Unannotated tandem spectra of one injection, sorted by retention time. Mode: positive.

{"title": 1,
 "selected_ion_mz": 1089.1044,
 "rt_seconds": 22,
 "mz_array": [135.0674,150.0899,151.0963,166.0842,168.1034,169.1048,232.0846,321.1241,347.0453,380.8801,391.1266,400.9856,611.3005,659.8781,699.3118,712.8585,774.3277,790.0000,796.6673,829.9291,855.8388,922.0746],
 "intensity_array": [9.6,100.0,12.7,4.1,74.4,16.2,2.9,4.7,6.1,3.5,2.9,3.3,4.3,3.7,4.7,4.5,3.3,5.1,2.9,3.3,5.1,3.7]}

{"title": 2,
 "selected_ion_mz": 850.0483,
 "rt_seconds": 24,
 "mz_array": [165.9464,182.9711,225.9281,233.9676,238.9598,255.9495,264.9268,268.9194,271.9539,297.3041,315.9376,317.9357,319.9261,431.9375,432.9568,451.9580,543.9611,563.9600,584.6008,655.9741,676.0183,807.9891],
 "intensity_array": [11.3,20.7,9.4,19.2,9.4,9.9,9.4,14.3,10.3,12.3,9.9,11.3,9.4,21.2,9.9,12.8,9.9,10.8,12.3,12.3,11.8,100.0]}

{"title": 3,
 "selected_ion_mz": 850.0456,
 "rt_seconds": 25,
 "mz_array": [194.9705,237.9769,245.0076,248.9146,269.9385,286.0055,348.0017,348.8472,375.9300,496.8288,523.9406,543.9391,659.4072,675.9308,675.9683,685.7205,694.0141,709.7271,739.5005,807.9977,808.0992,850.0385],
 "intensity_array": [6.5,7.5,5.7,10.8,6.8,8.2,6.1,8.2,8.6,6.8,7.5,10.0,7.9,7.9,6.8,6.1,7.5,6.5,10.8,100.0,11.5,13.6]}

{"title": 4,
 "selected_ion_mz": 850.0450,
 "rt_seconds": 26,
 "mz_array": [173.0075,235.9873,243.9426,244.9236,245.9427,246.9126,306.8965,319.9369,359.9500,362.9213,370.9634,432.9522,438.2786,517.7433,543.9590,583.9770,591.8824,655.9492,808.0070,808.9987,810.0063,850.0520],
 "intensity_array": [10.8,10.8,8.4,9.2,8.4,9.2,8.0,8.4,7.6,7.2,10.4,9.6,10.0,10.8,7.2,9.6,10.8,6.8,100.0,22.7,11.6,9.2]}

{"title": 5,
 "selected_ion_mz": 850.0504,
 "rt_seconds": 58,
 "mz_array": [259.9488,309.0361,320.9134,348.9911,452.9572,488.8566,545.9648,550.7116,569.6974,586.9690,655.9725,669.6678,675.9821,702.6619,728.7436,752.8482,770.6702,800.5978,807.9423,808.0018,808.9855,809.0587],
 "intensity_array": [9.5,10.1,8.5,7.0,11.6,8.5,10.6,6.0,8.5,6.0,16.6,8.0,17.1,7.0,7.5,10.1,9.5,15.1,8.0,100.0,19.6,10.6]}

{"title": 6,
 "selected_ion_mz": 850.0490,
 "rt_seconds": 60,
 "mz_array": [210.9325,216.9486,236.9617,339.9334,359.9519,411.9362,419.9945,431.9477,451.9558,456.9239,651.9459,658.8525,676.4429,693.3504,742.7227,806.8450,807.9986,808.3610,808.9981,850.0544],
 "intensity_array": [10.0,7.3,8.1,5.0,7.7,7.3,4.2,8.8,6.5,5.8,6.5,11.5,10.0,5.0,6.2,8.1,100.0,4.2,9.2,17.3]}

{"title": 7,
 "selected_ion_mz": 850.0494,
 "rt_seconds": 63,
 "mz_array": [212.9091,238.9828,244.9316,249.8674,299.9208,337.9514,352.7637,451.8288,451.9373,521.8096,555.7730,587.6437,614.7052,654.8386,675.9734,686.2490,689.2966,704.6263,807.9120,808.0040,808.0744,850.0510],
 "intensity_array": [6.8,8.1,6.8,8.9,8.1,6.8,8.1,10.2,11.4,11.0,8.5,7.2,7.6,8.1,16.1,10.2,11.0,13.1,7.2,100.0,9.3,17.8]}

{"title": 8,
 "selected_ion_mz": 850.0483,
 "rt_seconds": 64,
 "mz_array": [83.0200,134.9060,161.0333,289.9451,312.8234,316.9221,317.9388,354.0019,377.1036,442.0092,497.9435,516.6986,523.9415,529.0074,588.7108,639.8732,645.9042,646.9695,669.8792,675.9891,807.9996,808.9915],
 "intensity_array": [7.7,8.4,8.7,7.4,6.7,9.7,9.4,7.0,7.4,8.7,7.4,6.7,6.7,10.1,7.0,8.7,7.4,7.7,7.0,16.8,100.0,13.4]}

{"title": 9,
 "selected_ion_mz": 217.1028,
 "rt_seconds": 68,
 "mz_array": [81.0670,84.9560,98.9826,105.0379,127.0379,132.9589,170.9605,177.9812,181.1597,184.9656,185.0864,188.9998,189.1153,190.9895,191.0139,194.9826,196.9856,202.9799,209.0657,209.9502,215.0342,217.1027],
 "intensity_array": [6.9,3.9,6.0,5.7,4.6,4.6,5.5,8.0,4.4,3.4,4.8,6.2,15.9,6.2,5.1,7.6,5.5,4.4,5.3,4.1,4.1,100.0]}

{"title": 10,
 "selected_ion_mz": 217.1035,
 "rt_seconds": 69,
 "mz_array": [105.0380,133.9694,139.1089,146.9521,156.0137,166.0254,167.9463,169.9387,171.9778,177.0148,183.9060,184.9659,193.0028,206.9438,217.1041],
 "intensity_array": [11.1,5.0,9.7,12.4,9.4,8.1,5.4,7.4,8.1,8.1,4.7,4.0,8.7,4.7,100.0]}

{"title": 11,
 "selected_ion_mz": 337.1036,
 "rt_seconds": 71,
 "mz_array": [155.0310,182.9812,183.0399,199.9888,219.0592,232.9835,234.1214,242.9140,249.0823,273.9984,291.9672,296.1751,302.9637,303.8749,304.9828,307.9488,311.9047,319.0387,331.2247,337.1003],
 "intensity_array": [5.0,4.4,10.1,9.4,9.1,6.6,6.3,7.9,7.9,9.7,6.3,4.1,5.0,4.7,6.3,9.4,9.4,5.3,6.9,100.0]}

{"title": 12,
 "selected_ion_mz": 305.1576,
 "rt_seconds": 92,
 "mz_array": [154.9733,162.9339,172.9587,235.8731,263.9067,275.0936,284.9613,301.0052,303.0938,305.1597],
 "intensity_array": [7.2,11.6,10.9,9.6,7.5,6.1,5.5,7.8,8.5,100.0]}

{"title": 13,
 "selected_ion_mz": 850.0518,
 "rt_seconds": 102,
 "mz_array": [167.9294,245.9317,249.9084,257.9370,319.8878,339.0861,375.8844,411.9404,425.8409,431.7924,431.9510,439.9862,655.9709,656.3980,703.5471,712.4996,725.8530,726.7643,808.0031,809.0031,831.9703,850.0488],
 "intensity_array": [11.7,14.3,9.1,10.4,10.0,10.9,13.5,9.1,11.7,10.9,11.7,9.1,13.5,9.6,11.7,18.7,11.3,11.3,100.0,33.9,9.6,19.1]}

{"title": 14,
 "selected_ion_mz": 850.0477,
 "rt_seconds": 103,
 "mz_array": [175.9794,201.9618,259.8961,262.9556,267.9459,319.9418,327.1086,340.9208,372.9846,453.3527,507.8420,524.8222,578.9092,594.9214,619.8738,628.5013,727.3416,772.1784,807.7300,808.0040,808.9771,850.0403],
 "intensity_array": [8.9,10.2,9.3,8.9,8.9,8.9,8.4,8.4,10.6,8.9,9.7,12.4,10.6,12.4,9.3,10.6,8.4,9.3,19.5,100.0,9.3,10.2]}

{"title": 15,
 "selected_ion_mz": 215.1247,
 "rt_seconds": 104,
 "mz_array": [84.9592,105.0338,114.9685,125.9704,140.0012,150.9646,154.0828,161.0946,162.0100,163.0952,169.9566,174.9525,177.0547,177.8849,178.0557,179.1182,190.1054,190.9672,191.9683,197.0812,206.0108,215.1237],
 "intensity_array": [4.8,8.0,5.5,7.2,6.3,3.6,6.0,7.2,5.1,6.3,4.8,4.6,10.1,5.1,4.8,6.0,6.0,5.1,5.5,4.8,8.2,100.0]}

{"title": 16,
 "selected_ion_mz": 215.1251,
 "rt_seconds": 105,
 "mz_array": [131.0835,133.9653,136.9365,145.0105,149.0074,149.9267,150.9592,150.9870,151.0098,155.9743,163.1510,163.9439,172.9736,173.9851,175.9678,185.9780,191.9690,191.9946,195.0229,201.0316,203.0891,215.1258],
 "intensity_array": [5.5,6.9,6.6,6.6,6.9,7.4,6.3,9.6,5.2,5.8,7.2,13.0,11.0,17.1,6.3,9.6,7.4,7.7,6.1,7.7,6.1,100.0]}

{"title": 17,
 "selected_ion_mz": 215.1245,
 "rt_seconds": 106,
 "mz_array": [104.9629,131.9256,150.9679,151.9689,152.9704,165.0683,173.9878,174.9552,176.1027,177.0526,184.9808,186.9599,191.9843,194.0364,208.9987,215.1258],
 "intensity_array": [5.0,3.8,3.0,2.2,4.2,3.4,10.6,4.0,4.2,5.0,4.8,8.4,4.8,4.8,5.0,100.0]}

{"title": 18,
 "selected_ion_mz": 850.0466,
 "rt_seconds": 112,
 "mz_array": [204.9100,229.9199,254.9724,310.9344,317.9444,319.9470,389.9416,411.9312,436.9343,471.9615,482.9900,506.0302,519.1977,543.9611,564.0740,648.7953,755.1694,808.0018,808.0690,809.0076,845.5573,850.0385],
 "intensity_array": [8.6,5.6,8.6,7.0,6.3,5.6,14.3,5.6,9.6,11.3,7.6,8.0,7.6,10.3,5.6,8.0,6.0,100.0,8.3,6.0,7.0,5.6]}

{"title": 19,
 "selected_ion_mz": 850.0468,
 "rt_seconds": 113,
 "mz_array": [132.9898,228.8983,231.9907,245.9346,263.8991,264.1971,318.9531,388.7647,406.9289,430.0306,461.9839,471.8410,563.9714,604.4991,604.9335,613.7482,655.9663,666.7950,808.0037,809.0236,811.0150,850.0464],
 "intensity_array": [9.3,11.5,12.4,9.3,8.4,14.2,9.3,8.9,8.9,8.4,9.7,11.1,8.9,8.4,9.3,16.4,8.0,9.3,100.0,14.2,8.0,35.0]}

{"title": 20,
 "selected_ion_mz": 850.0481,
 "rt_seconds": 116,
 "mz_array": [258.9612,291.9163,317.9254,320.9266,336.0353,361.3929,376.8221,411.9263,470.9656,477.3772,523.9478,532.9583,542.8874,544.9772,552.9415,607.8883,635.8292,647.0200,807.9998,809.0016,809.0556,850.0397],
 "intensity_array": [7.6,6.4,14.7,7.9,7.9,12.5,9.4,7.2,6.8,13.2,14.3,12.8,6.8,9.8,15.1,6.8,12.1,7.2,100.0,31.7,6.4,33.6]}

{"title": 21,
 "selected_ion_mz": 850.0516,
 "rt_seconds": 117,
 "mz_array": [154.9923,230.9414,248.9238,253.9847,260.0668,355.0358,370.9186,390.8027,403.0159,452.9494,616.7787,623.0263,625.8696,675.9774,676.0464,694.9799,702.2797,713.0569,744.8548,808.0003,808.9885,850.0494],
 "intensity_array": [8.0,13.5,8.4,7.7,6.9,12.0,9.1,14.2,6.6,7.7,8.8,11.3,9.5,13.5,6.9,10.9,10.6,7.3,7.3,100.0,10.2,35.8]}

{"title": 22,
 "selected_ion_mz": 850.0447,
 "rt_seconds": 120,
 "mz_array": [175.0345,207.0638,226.9159,226.9945,228.9272,235.9696,432.9098,439.3805,471.1750,472.8199,529.1655,577.8613,583.9711,588.3176,609.0621,675.3199,797.1043,807.9293,808.0028,808.8828,809.0099,828.7388],
 "intensity_array": [7.8,11.8,8.9,7.8,10.7,7.0,7.8,11.8,11.8,9.2,8.5,9.6,7.4,10.0,10.3,9.2,7.8,9.6,100.0,8.1,10.0,9.6]}

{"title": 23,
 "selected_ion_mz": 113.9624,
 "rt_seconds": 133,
 "mz_array": [83.9773,90.0217,90.9295,90.9463,100.9408,108.9552,113.9607],
 "intensity_array": [8.7,10.0,7.0,12.7,8.4,4.0,100.0]}

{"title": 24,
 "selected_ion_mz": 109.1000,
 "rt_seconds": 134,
 "mz_array": [81.0698,87.0038,91.0683,95.0113,96.0052,106.0307,109.0993],
 "intensity_array": [19.4,9.2,3.6,5.9,10.4,4.5,100.0]}

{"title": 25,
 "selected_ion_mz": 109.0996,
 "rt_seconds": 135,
 "mz_array": [87.0001,95.0127,95.9926,96.0116,99.9457,109.1011],
 "intensity_array": [4.2,7.7,10.5,11.6,6.3,100.0]}

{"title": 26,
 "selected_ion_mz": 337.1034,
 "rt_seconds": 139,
 "mz_array": [148.0647,160.9526,164.9229,194.8826,207.0647,211.0312,248.0775,269.0100,284.9427,295.1889,296.1740,299.0457,302.0662,304.7357,314.0659,320.0085,320.0635,323.1003,331.2663,333.0966,335.0423,337.1037],
 "intensity_array": [8.3,11.6,9.4,9.7,10.5,8.3,14.1,9.4,8.7,13.4,9.7,11.2,12.6,11.2,9.0,8.7,8.3,9.4,9.7,8.7,9.0,100.0]}

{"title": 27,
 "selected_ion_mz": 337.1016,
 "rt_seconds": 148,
 "mz_array": [79.0519,80.9441,120.0525,144.9649,145.0307,149.0584,156.9553,159.1124,168.9993,192.9422,202.1052,229.9663,243.0188,301.9632,307.1549,321.2117,321.9768,328.0333],
 "intensity_array": [65.0,60.0,75.0,42.5,100.0,40.0,32.5,62.5,60.0,42.5,55.0,57.5,47.5,92.5,67.5,27.5,42.5,40.0]}

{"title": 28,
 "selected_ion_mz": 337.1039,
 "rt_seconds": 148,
 "mz_array": [98.9769,177.0549,189.0086,200.0061,201.0097,206.9284,209.0628,230.8535,240.0084,241.9456,251.0085,265.1568,279.0056,291.0927,294.1030,304.9455,307.1414,310.9549,314.1475,331.2040,335.1846,337.1034],
 "intensity_array": [8.8,8.4,8.1,10.2,7.7,7.0,7.7,6.7,6.7,10.2,8.4,8.8,7.4,10.2,6.3,10.2,8.4,7.0,7.7,6.3,8.4,100.0]}

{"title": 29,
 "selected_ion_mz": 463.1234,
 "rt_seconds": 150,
 "mz_array": [161.0122,168.1128,230.0527,232.9672,262.9877,272.0643,300.0642,313.0663,314.0758,339.0938,343.0780,344.0843,345.0552,345.9022,346.0858,347.9545,377.0627,397.0937,445.0534,445.1180,453.4113,463.1280],
 "intensity_array": [5.6,8.4,6.1,5.3,7.6,7.9,6.1,17.5,12.4,5.6,12.2,13.5,7.4,6.3,7.6,6.1,6.3,10.2,5.8,7.9,5.8,100.0]}

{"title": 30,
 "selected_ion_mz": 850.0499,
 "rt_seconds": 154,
 "mz_array": [177.0499,245.9354,250.9117,293.9289,298.9905,318.8996,424.8258,466.8893,517.9231,518.1148,602.2883,649.4046,665.0920,676.0639,687.8222,694.8312,705.0663,706.0530,707.2308,808.0078,809.0126,810.0430],
 "intensity_array": [12.8,14.4,13.8,7.4,8.7,8.7,9.4,11.7,8.7,7.0,10.1,7.0,11.4,7.0,8.4,7.4,9.4,7.7,8.4,100.0,8.4,7.4]}

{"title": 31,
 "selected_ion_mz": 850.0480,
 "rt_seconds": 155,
 "mz_array": [168.0719,175.0365,208.9228,223.9295,227.9240,248.9695,250.9137,267.9926,271.0939,339.9440,341.9471,447.8415,505.9355,584.4834,652.1302,675.9920,741.0897,750.9480,807.9097,807.9979,809.0035,812.7546],
 "intensity_array": [6.7,6.7,10.9,8.6,15.0,6.7,6.7,7.9,8.2,7.1,7.1,7.9,9.0,10.9,12.4,19.8,7.5,8.6,7.5,100.0,16.1,8.2]}

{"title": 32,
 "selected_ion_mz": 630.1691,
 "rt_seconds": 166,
 "mz_array": [85.0298,137.0584,147.0627,153.0155,177.0552,233.0187,303.0866,304.0864,325.0587,331.0659,331.0952,341.0244,359.0400,377.0548,378.0503,395.0619,449.1473,465.1402,466.1462,476.1137,483.1046,630.1733],
 "intensity_array": [10.6,7.4,11.4,25.1,14.7,8.0,100.0,15.6,7.4,9.7,13.6,10.1,19.9,18.3,9.9,8.2,16.1,17.8,7.0,33.3,8.5,23.3]}

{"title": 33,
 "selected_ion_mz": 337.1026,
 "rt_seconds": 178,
 "mz_array": [142.9959,146.0565,146.9920,160.9750,187.0582,192.9435,198.9388,207.0337,218.8587,219.0212,239.0937,256.8809,258.9994,291.9962,295.0838,302.0427,303.1154,304.1057,329.1836,330.9069,331.0699,337.1031],
 "intensity_array": [6.2,5.1,7.9,4.5,6.2,6.5,5.1,8.5,5.9,5.9,6.2,5.9,7.6,5.9,7.3,8.2,5.4,5.6,6.8,5.6,8.2,100.0]}

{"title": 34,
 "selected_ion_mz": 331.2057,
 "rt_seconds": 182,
 "mz_array": [125.1304,138.0679,139.0816,140.9950,170.9930,178.0269,209.0321,221.1792,230.9404,248.0035,256.8230,257.0266,271.0392,281.1475,285.0537,288.9133,307.8915,320.1473,326.0659,326.9293,329.1972,331.2099],
 "intensity_array": [4.9,9.3,5.5,5.5,6.0,6.0,8.2,9.9,6.3,9.9,6.3,8.2,9.9,7.4,8.0,6.9,6.9,5.5,7.1,7.1,31.6,100.0]}

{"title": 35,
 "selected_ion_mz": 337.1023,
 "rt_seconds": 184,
 "mz_array": [95.0731,115.0081,157.1098,187.9689,202.0128,205.0749,213.0544,217.0135,224.9152,229.0606,232.9362,252.0015,254.9842,274.9981,281.1208,304.0111,313.2026,317.1018,326.0470,331.0008,335.2368,337.1020],
 "intensity_array": [6.6,6.3,11.0,7.6,7.9,8.2,6.9,8.5,8.5,6.6,8.5,7.9,6.6,6.9,6.6,7.3,7.6,6.9,7.6,8.5,6.6,100.0]}

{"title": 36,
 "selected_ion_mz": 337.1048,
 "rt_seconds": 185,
 "mz_array": [166.0837,204.0127,215.0668,216.0046,221.0266,230.8680,235.9474,237.0358,253.9908,256.0499,257.9658,265.0059,270.0829,271.9423,280.0887,290.9448,291.8904,297.0728,311.1433,318.0845,330.9275,337.1046],
 "intensity_array": [12.9,9.6,15.4,17.1,13.3,11.2,13.3,14.6,12.1,15.0,11.7,14.2,9.6,18.3,12.1,11.7,15.0,14.6,12.5,10.8,10.0,100.0]}

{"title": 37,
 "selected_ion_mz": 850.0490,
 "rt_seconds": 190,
 "mz_array": [165.0824,206.9054,215.9882,245.9330,248.8892,254.9787,277.0109,287.0494,359.9549,463.3130,481.9585,485.0892,501.0646,526.9781,623.5731,675.9803,711.0609,718.0278,807.9975,808.1080,809.0164,850.0380],
 "intensity_array": [11.3,9.0,11.8,16.0,9.0,14.6,13.2,9.4,18.9,9.0,15.1,11.8,9.4,13.2,11.3,25.5,9.4,12.3,100.0,13.7,20.3,34.0]}

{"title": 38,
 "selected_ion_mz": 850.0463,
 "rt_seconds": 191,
 "mz_array": [153.0890,236.9514,249.9003,299.9251,383.0419,431.0900,552.0060,612.9483,614.9849,620.1013,632.8074,649.9297,655.9849,676.0394,676.9705,703.7414,781.2794,791.8977,807.9969,808.9922,809.0785,820.3448],
 "intensity_array": [13.0,27.5,10.1,11.1,9.7,14.0,15.9,11.1,10.6,10.6,9.7,10.6,16.4,9.7,11.6,11.1,10.1,10.6,100.0,28.5,10.1,11.6]}

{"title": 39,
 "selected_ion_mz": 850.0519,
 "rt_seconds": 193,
 "mz_array": [187.9453,227.9116,245.9345,311.0492,321.7679,333.9586,381.0456,390.0747,416.9545,451.9697,524.9579,537.8251,593.2197,620.9045,650.4036,676.9831,718.4901,758.9001,807.9927,808.9933,809.1345,850.0468],
 "intensity_array": [9.9,13.4,8.4,10.9,11.4,11.4,11.4,15.3,10.4,8.9,13.9,9.9,9.4,8.9,16.3,9.4,10.4,9.4,100.0,25.2,9.9,22.8]}

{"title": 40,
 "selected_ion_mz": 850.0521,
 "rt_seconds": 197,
 "mz_array": [120.9881,151.0739,159.9900,193.9976,210.9026,304.9329,358.9220,416.9397,427.0702,563.2111,592.5975,659.1119,676.0452,699.4671,711.9022,711.9435,770.4829,808.0015,809.0040,810.0048,810.0403,850.0515],
 "intensity_array": [10.2,13.3,9.0,9.0,9.0,15.7,12.2,9.4,11.8,11.0,11.4,9.8,11.4,10.6,11.4,11.8,11.4,100.0,11.8,13.3,9.4,48.2]}

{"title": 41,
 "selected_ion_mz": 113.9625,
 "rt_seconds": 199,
 "mz_array": [89.9516,90.9207,90.9987,100.9428,104.0110,113.9616],
 "intensity_array": [23.0,31.0,37.0,20.0,23.0,100.0]}

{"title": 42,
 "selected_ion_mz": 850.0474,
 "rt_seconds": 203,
 "mz_array": [175.9898,179.0729,207.0691,223.9305,227.0114,245.9470,247.0241,261.9512,289.9911,324.9221,353.1147,369.9210,431.9401,653.1625,662.2733,686.1906,692.5223,695.9689,714.5208,808.0031,809.0179,850.0538],
 "intensity_array": [15.3,9.0,8.0,9.6,8.0,7.6,8.3,9.0,9.0,7.6,7.6,7.6,8.3,7.6,8.0,9.3,14.0,8.6,9.6,100.0,28.9,18.3]}

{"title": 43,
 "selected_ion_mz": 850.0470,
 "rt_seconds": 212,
 "mz_array": [129.0576,221.0621,241.9330,260.9920,266.9174,357.9541,431.9742,433.3427,500.5908,675.9890,682.7810,686.8156,694.3268,702.3403,735.8250,801.9830,808.0050,808.0760,808.2111,808.9794,810.0380,850.0452],
 "intensity_array": [15.2,7.8,8.6,10.2,9.0,8.2,12.3,11.1,9.4,22.1,8.6,9.0,9.0,9.0,8.6,8.2,100.0,11.5,9.0,10.7,8.2,20.9]}

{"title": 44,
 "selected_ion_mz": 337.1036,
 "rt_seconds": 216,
 "mz_array": [145.0415,149.0891,171.1536,173.1361,177.0209,190.9563,226.9637,234.9919,241.1132,254.0433,258.0880,259.0841,276.8766,285.1623,289.0624,304.0834,318.0418,327.3115,329.1632,335.1311,335.1773,337.1016],
 "intensity_array": [8.6,8.6,7.5,11.7,7.9,7.9,9.0,8.6,9.0,8.3,18.0,9.0,9.8,13.2,11.3,11.3,7.9,10.9,9.8,8.3,7.9,100.0]}

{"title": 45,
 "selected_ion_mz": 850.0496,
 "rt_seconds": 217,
 "mz_array": [173.0829,181.0474,232.9174,243.9280,286.9369,301.0418,357.9641,377.1580,559.8638,565.7354,579.8687,582.8579,647.1700,670.3757,675.9967,729.0843,751.2654,752.2014,807.9937,808.9978,831.7187,850.0451],
 "intensity_array": [14.6,20.0,11.2,9.3,12.2,9.3,15.1,14.1,11.2,10.2,13.7,12.2,12.2,12.2,12.7,10.7,24.4,13.2,100.0,11.2,11.2,25.4]}

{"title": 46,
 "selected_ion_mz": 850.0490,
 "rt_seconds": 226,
 "mz_array": [171.1131,187.9448,319.9313,358.9301,367.9319,377.8837,437.7999,439.9959,471.9760,476.5082,480.7823,564.9666,583.9785,594.9228,672.5348,687.2054,757.7218,807.6222,807.9997,808.9847,846.2325,850.0458],
 "intensity_array": [10.8,15.5,12.7,10.3,10.3,16.0,11.3,15.5,10.3,15.0,11.7,19.7,12.2,12.2,14.1,15.5,11.7,14.6,100.0,11.3,10.3,26.8]}

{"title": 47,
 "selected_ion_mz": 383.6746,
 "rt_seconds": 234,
 "mz_array": [97.0280,169.0751,172.9377,175.0827,177.0616,186.9328,205.0106,239.1235,242.9680,294.0435,300.1192,322.1065,339.0941,339.8940,345.2428,354.0465,360.2468,361.6979,368.9144,374.1514,376.6652,383.6765],
 "intensity_array": [8.6,9.0,9.8,11.4,15.7,9.8,11.4,9.8,12.2,9.8,8.6,11.4,10.6,9.4,10.2,13.7,16.1,16.9,10.6,10.6,16.9,100.0]}

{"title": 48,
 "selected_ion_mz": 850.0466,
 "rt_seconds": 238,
 "mz_array": [167.9466,177.0553,236.9583,243.9372,245.9428,248.9185,313.9530,321.8994,375.7404,377.9930,455.7686,472.9651,503.8894,508.2028,543.9685,619.0986,622.1398,677.9746,700.3296,747.9151,807.9905,808.9966],
 "intensity_array": [10.9,9.5,9.1,9.1,13.1,9.5,11.3,10.4,11.3,10.9,11.8,15.8,9.5,13.6,9.5,11.3,9.1,14.5,12.2,9.5,100.0,26.7]}

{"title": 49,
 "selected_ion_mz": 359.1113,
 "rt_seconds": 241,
 "mz_array": [86.0968,165.9763,175.0813,177.0140,181.0239,205.0383,243.0265,262.0016,273.0093,298.0808,299.9851,300.9966,302.0710,326.0748,327.0742,330.2593,333.1357,333.9802,334.0764,337.1043,344.0945,359.1105],
 "intensity_array": [4.1,5.3,4.3,7.4,3.6,3.5,4.3,5.0,4.3,16.6,3.5,4.3,6.1,14.1,3.5,4.3,5.2,5.3,4.0,3.6,20.8,100.0]}

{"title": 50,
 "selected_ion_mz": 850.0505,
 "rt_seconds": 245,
 "mz_array": [83.0448,164.9633,175.9892,183.9529,228.8970,266.9276,288.0079,383.3815,395.1343,443.9121,518.6957,576.0090,586.9601,617.4023,658.7339,667.9554,677.9619,695.9992,770.8810,807.9980,810.0004,850.0536],
 "intensity_array": [7.3,7.7,8.9,10.8,8.1,7.3,7.3,14.3,9.6,10.4,8.1,8.9,10.4,10.8,9.6,7.7,12.7,10.0,8.1,100.0,10.4,38.6]}

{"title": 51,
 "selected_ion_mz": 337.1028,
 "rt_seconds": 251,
 "mz_array": [98.9865,123.1173,140.9922,145.0119,150.9761,155.1381,184.9259,202.9501,203.0327,209.0649,213.9763,214.9110,235.0552,248.9380,266.0507,266.7964,267.1195,270.0560,275.1127,293.9038,302.1009,337.1037],
 "intensity_array": [9.7,8.4,12.8,6.2,8.8,14.1,8.8,9.3,9.3,8.8,21.6,7.9,18.5,8.4,10.1,14.5,12.3,6.6,8.4,11.9,10.1,100.0]}

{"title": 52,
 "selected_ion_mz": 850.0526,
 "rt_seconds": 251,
 "mz_array": [149.9386,161.9962,177.0497,230.9281,254.9754,299.9337,337.9412,396.8634,412.9548,451.9537,452.9418,475.2236,479.5169,480.7788,556.7418,615.1456,650.7654,795.0908,807.9932,808.1124,809.0149,810.0347],
 "intensity_array": [7.5,7.2,6.0,6.0,7.2,7.5,6.3,6.9,8.1,10.2,8.4,9.6,6.3,8.7,6.0,6.0,7.2,7.2,100.0,8.1,28.7,6.3]}

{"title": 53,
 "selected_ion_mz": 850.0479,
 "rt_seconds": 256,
 "mz_array": [205.1326,234.9640,245.9267,264.0688,297.8885,300.9199,339.2415,344.4230,353.1385,441.2874,460.0155,499.0292,526.1281,536.9390,543.9601,547.0098,638.8444,658.4851,667.7763,691.2418,753.4679,808.0004],
 "intensity_array": [12.6,12.1,13.5,10.2,14.4,10.2,10.2,15.8,17.7,10.2,10.7,12.1,11.2,17.2,14.9,10.7,10.7,10.2,11.2,11.6,11.6,100.0]}

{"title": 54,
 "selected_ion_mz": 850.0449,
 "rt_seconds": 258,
 "mz_array": [225.9309,228.9127,237.9691,246.9211,286.8995,299.9534,322.9352,347.9733,352.8785,364.9773,374.0425,401.3351,438.8982,552.0084,563.9678,581.9863,592.9028,609.9711,657.9696,807.9953,809.0089,850.0519],
 "intensity_array": [8.4,8.4,8.0,7.6,7.6,7.6,11.2,7.2,7.2,8.0,6.8,9.2,7.6,9.2,6.4,8.8,8.4,8.0,6.4,100.0,21.5,9.6]}

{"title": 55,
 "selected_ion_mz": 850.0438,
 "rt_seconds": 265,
 "mz_array": [121.1026,141.0001,234.9618,236.9503,246.9173,275.8308,291.1098,349.9628,458.9005,530.6260,563.9648,581.1727,675.9897,695.9837,701.4373,714.4474,807.8630,808.0128,808.9797,820.0310,820.3594,850.0496],
 "intensity_array": [13.6,11.6,10.1,10.1,11.6,13.6,12.6,11.1,19.1,12.6,12.1,15.1,15.1,18.1,14.6,13.1,13.1,100.0,22.6,11.6,13.6,42.7]}

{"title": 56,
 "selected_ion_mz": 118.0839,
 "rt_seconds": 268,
 "mz_array": [106.4972,118.0847],
 "intensity_array": [13.8,100.0]}

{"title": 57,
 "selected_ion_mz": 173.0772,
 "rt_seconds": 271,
 "mz_array": [90.9457,111.9817,113.9852,122.1442,125.9601,131.0349,131.9277,132.0088,132.9577,133.9284,136.0244,141.9320,149.0030,149.9249,149.9457,150.0092,151.9180,155.9727,157.9879,161.9875,162.0031,173.0765],
 "intensity_array": [4.3,5.2,5.0,6.3,4.6,6.1,15.3,8.5,8.9,5.0,5.2,4.4,4.6,8.5,7.4,13.9,5.0,5.7,4.4,6.1,4.6,100.0]}

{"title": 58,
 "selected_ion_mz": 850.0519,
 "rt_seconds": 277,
 "mz_array": [148.9642,292.1276,295.0555,328.9615,391.9251,415.1196,427.9506,444.4406,520.8554,523.9454,535.6762,563.9548,598.1301,676.0370,696.0016,732.3100,808.0012,809.0044],
 "intensity_array": [12.1,4.6,7.5,7.5,16.3,7.5,8.4,7.9,8.4,9.2,7.1,6.3,7.5,7.9,5.9,7.1,100.0,21.3]}

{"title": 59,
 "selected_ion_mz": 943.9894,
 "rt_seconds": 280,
 "mz_array": [141.0775,403.8717,441.2432,444.4762,486.2307,505.0939,517.2333,572.7373,614.9124,725.8591,735.8917,738.2408,743.3792,746.1940,781.6448,882.9507,900.5297,942.0008,943.9887],
 "intensity_array": [5.5,6.9,8.7,16.5,7.3,7.8,10.1,5.5,7.3,6.9,5.5,10.6,9.2,7.3,7.3,7.8,6.0,8.3,100.0]}

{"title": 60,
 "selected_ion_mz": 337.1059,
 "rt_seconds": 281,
 "mz_array": [85.0294,105.0328,164.9847,183.1319,192.9561,237.1381,260.0059,267.0492,278.1065,287.0901,287.1133,288.9577,291.1646,294.0185,306.8705,307.0718,312.1517,313.8363,323.7280,323.8921,327.1223,337.1034],
 "intensity_array": [8.1,6.6,5.9,8.4,10.3,8.8,7.2,9.4,7.2,7.2,9.1,5.3,5.6,6.6,6.2,7.5,7.8,7.2,10.6,6.6,6.2,100.0]}

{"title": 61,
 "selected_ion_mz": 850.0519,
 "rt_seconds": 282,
 "mz_array": [185.9538,248.9214,250.9156,278.8251,288.0074,317.9473,318.0441,334.9148,345.0009,373.9897,395.0314,408.3086,408.7809,451.9488,490.8535,509.7736,577.7818,664.7681,675.9668,808.0040,809.0037,810.0512],
 "intensity_array": [9.0,7.8,10.2,7.8,7.8,9.4,9.0,14.3,13.5,13.1,8.2,12.7,14.7,11.4,8.6,9.0,8.2,8.2,11.4,100.0,25.3,8.6]}

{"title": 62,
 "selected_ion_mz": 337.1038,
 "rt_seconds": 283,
 "mz_array": [160.0347,181.0986,193.0761,194.9806,230.9242,231.9759,241.8548,251.0914,264.0026,270.2268,277.0103,281.9562,294.9801,296.1497,297.0387,307.0688,307.8599,318.2819,319.0290,320.0538,335.2127,337.1065],
 "intensity_array": [8.1,10.7,7.0,9.6,7.8,13.6,7.0,5.9,9.2,10.0,5.5,12.9,7.0,8.1,8.5,8.9,9.2,6.3,5.5,8.1,7.4,100.0]}

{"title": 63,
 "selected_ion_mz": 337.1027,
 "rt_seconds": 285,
 "mz_array": [140.0004,143.0913,206.8934,222.8896,225.0903,226.9828,233.9396,234.9378,248.9909,253.8873,263.0260,267.1605,272.9951,294.8685,311.8104,314.3545,331.3885,335.1530,337.1043],
 "intensity_array": [11.9,10.2,7.8,7.8,6.6,7.0,8.2,10.2,13.9,6.1,6.6,11.1,9.4,7.4,5.7,11.5,10.2,14.3,100.0]}

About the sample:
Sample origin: Citrus sinensis
Instrument: maXis 4G
Preparation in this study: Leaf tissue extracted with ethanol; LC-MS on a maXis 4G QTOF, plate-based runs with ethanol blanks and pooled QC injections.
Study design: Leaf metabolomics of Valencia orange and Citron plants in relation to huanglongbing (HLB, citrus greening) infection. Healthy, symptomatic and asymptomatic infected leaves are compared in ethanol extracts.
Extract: ethanol
Material: leaf
Strain: Valencia orange
Project: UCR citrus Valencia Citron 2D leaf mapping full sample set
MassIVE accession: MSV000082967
